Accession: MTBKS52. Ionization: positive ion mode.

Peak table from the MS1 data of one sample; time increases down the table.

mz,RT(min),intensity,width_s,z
153.987,8.42,5.1e0,3,-
111.522,8.43,1.8e1,9,-
228.201,8.43,1.4e1,3,-
102.026,8.43,1.2e1,5,-
112.516,8.43,9.1e0,7,-
101.509,8.43,4.1e0,5,-
127.966,8.44,6.1e0,5,-
112.088,8.45,3.0e0,5,-
169.984,8.46,1.9e1,4,-
159.968,8.46,1.8e1,3,-
241.886,8.46,1.7e1,8,-
165.988,8.46,9.1e0,5,-
156.965,8.48,1.2e1,4,-
124.958,8.48,7.1e0,7,-
114.979,8.48,6.6e0,4,-
449.261,8.49,5.1e0,6,-
112.964,8.50,1.5e1,8,-
182.984,8.51,1.9e1,6,-
243.881,8.51,5.1e0,4,-
485.282,8.51,3.0e0,5,-
100.016,8.52,5.1e0,5,-
146.990,8.52,3.0e0,3,-
129.954,8.53,3.0e0,3,-
115.967,8.54,2.0e1,6,-
201.022,8.54,7.1e0,5,-
165.988,8.54,6.1e0,7,-
418.240,8.54,6.1e0,4,-
143.965,8.55,1.5e1,4,-
131.970,8.56,4.1e0,5,-
101.018,8.57,4.1e0,5,-
202.954,8.57,3.0e0,6,-
112.962,8.59,1.4e1,5,-
100.012,8.59,9.0e0,5,-
144.985,8.59,6.5e0,4,-
485.310,8.59,3.4e0,6,-
154.997,8.62,1.7e1,3,-
497.325,8.62,5.1e0,5,-
111.984,8.63,2.7e1,14,-
258.892,8.63,1.4e1,5,-
115.965,8.63,1.6e1,3,-
140.996,8.63,6.1e0,4,-
158.006,8.65,1.6e1,6,-
101.506,8.65,4.1e0,3,-
169.983,8.66,1.7e1,3,-
144.982,8.66,8.1e0,5,-
102.091,8.66,8.1e0,9,-
113.019,8.66,7.4e0,5,-
204.969,8.66,6.1e0,4,-
110.021,8.67,3.3e1,14,-
265.106,8.67,6.1e0,5,-
159.970,8.68,2.0e1,6,-
154.992,8.68,1.8e1,3,-
124.961,8.68,3.3e0,3,-
113.021,8.68,7.1e0,4,-
114.971,8.69,1.3e1,7,-
115.969,8.70,2.1e1,6,-
241.888,8.70,1.8e1,8,-
391.779,8.71,2.0e0,4,-
169.981,8.72,2.4e1,5,-
102.033,8.72,5.1e0,6,-
303.883,8.73,1.1e1,4,-
109.525,8.74,2.0e0,7,-
113.014,8.74,9.1e0,5,-
101.077,8.75,7.1e0,3,-
111.522,8.76,1.6e1,11,-
145.941,8.77,2.0e1,7,-
154.994,8.78,1.8e1,4,-
184.975,8.78,1.4e1,4,-
117.932,8.78,6.1e0,4,-
138.973,8.78,6.1e0,3,-
112.517,8.79,1.4e1,5,-
117.955,8.79,1.0e1,6,-
391.802,8.79,2.0e0,3,-
171.992,8.80,1.3e1,4,-
119.057,8.80,2.0e0,4,-
143.960,8.82,1.4e1,4,-
184.989,8.83,1.9e1,6,-
110.021,8.84,3.4e1,14,-
142.980,8.85,9.1e0,5,-
171.158,8.85,3.0e0,7,-
117.964,8.86,7.1e0,4,-
204.971,8.86,6.1e0,6,-
143.043,8.86,3.0e0,7,-
139.988,8.88,2.7e1,20,-
213.906,8.89,5.1e0,4,-
146.985,8.90,7.1e0,6,-
146.929,8.90,2.0e0,4,-
114.970,8.91,8.1e0,4,-
144.982,8.92,8.1e0,3,-
155.975,8.92,6.1e0,4,-
100.510,8.93,2.2e1,28,-
160.957,8.94,3.0e0,4,-
112.958,8.95,1.3e1,9,-
171.994,8.95,1.2e1,5,-
127.967,8.95,4.1e0,5,-
169.982,8.95,1.8e1,2,-
159.967,8.95,1.2e1,5,-
474.257,8.95,1.1e1,2,-
117.960,8.95,1.1e1,4,-
282.905,8.96,3.0e0,6,-
115.966,8.97,2.3e1,17,-
114.974,8.97,1.4e1,14,-
267.131,8.97,1.2e1,2,-
113.018,8.97,9.1e0,5,-
243.895,8.97,6.4e0,6,-
242.894,8.97,6.1e0,4,-
433.256,8.99,1.9e1,6,-
184.988,8.99,1.7e1,3,-
139.993,8.99,1.7e1,8,-
124.958,8.99,7.1e0,4,-
110.520,8.99,6.1e0,6,-
171.990,9.00,1.5e1,5,-
281.107,9.00,1.3e1,5,-
105.071,9.01,3.1e1,5,-
267.125,9.01,2.2e1,3,-
154.991,9.01,2.0e1,3,-
121.070,9.01,2.0e1,14,-
466.224,9.01,1.8e1,3,-
486.100,9.01,1.7e1,2,-
149.030,9.01,9.1e0,3,-
117.936,9.02,7.1e0,7,-
145.935,9.04,1.3e1,6,-
171.147,9.04,5.1e0,5,-
115.970,9.05,2.0e1,5,-
142.953,9.05,4.4e0,4,-
221.058,9.05,4.1e0,5,-
111.521,9.06,1.6e1,4,-
110.515,9.06,4.1e0,6,-
111.985,9.06,2.2e1,15,-
419.234,9.07,2.3e1,9,-
122.968,9.07,3.0e0,5,-
112.708,9.09,3.0e0,2,-
169.984,9.10,1.6e1,3,-
102.034,9.10,8.8e0,3,-
102.513,9.10,3.0e0,5,-
115.964,9.11,1.6e1,4,-
153.979,9.12,8.1e0,4,-
140.962,9.12,5.3e0,7,-
241.889,9.12,1.9e1,4,-
111.524,9.12,1.5e1,6,-
404.217,9.12,1.2e1,4,-
125.966,9.12,8.1e0,3,-
100.010,9.13,7.1e0,4,-
124.959,9.13,4.1e0,5,-
262.873,9.14,5.1e0,2,-
115.969,9.15,2.4e1,12,-
112.518,9.15,9.1e0,7,-
140.999,9.15,7.7e0,3,-
114.020,9.16,4.1e0,5,-
110.527,9.16,3.0e0,5,-
466.230,9.17,1.6e1,4,-
111.986,9.17,2.1e1,3,-
139.989,9.17,2.0e1,9,-
127.962,9.17,4.1e0,3,-
131.940,9.17,2.0e0,4,-
169.982,9.18,1.6e1,9,-
187.956,9.18,5.8e0,3,-
170.979,9.18,4.1e0,5,-
155.967,9.18,4.1e0,5,-
105.963,9.18,2.0e0,4,-
130.012,9.20,1.0e1,6,-
110.521,9.20,5.1e0,5,-
184.984,9.21,1.6e1,4,-
126.960,9.21,1.0e1,4,-
100.510,9.23,2.4e1,24,-
466.219,9.23,1.1e1,4,-
112.513,9.23,8.1e0,4,-
117.940,9.23,7.1e0,6,-
142.995,9.23,4.1e0,4,-
201.019,9.23,5.1e0,3,-
425.156,9.24,5.3e0,4,-
113.014,9.25,1.0e1,6,-
114.974,9.26,1.2e1,3,-
111.520,9.27,1.7e1,11,-
412.801,9.27,2.0e0,7,-
142.989,9.28,6.1e0,5,-
171.146,9.28,3.0e0,4,-
241.890,9.28,2.4e1,7,-
258.893,9.28,1.7e1,4,-
275.892,9.28,5.1e0,3,-
174.979,9.29,2.1e0,3,-
184.989,9.30,1.8e1,4,-
143.967,9.30,1.6e1,5,-
102.092,9.31,7.9e0,8,-
112.964,9.32,1.9e1,8,-
142.965,9.32,7.1e0,4,-
101.509,9.33,5.4e0,16,-
138.985,9.33,5.1e0,6,-
286.899,9.33,5.1e0,6,-
159.968,9.34,1.3e1,8,-
129.961,9.34,4.1e0,5,-
169.979,9.34,1.9e1,8,-
113.521,9.34,4.1e0,6,-
115.964,9.35,2.1e1,6,-
113.020,9.35,1.1e1,5,-
140.996,9.36,1.4e1,6,-
144.981,9.36,9.1e0,3,-
109.522,9.36,5.1e0,4,-
174.969,9.37,3.0e0,4,-
112.083,9.37,2.0e0,6,-
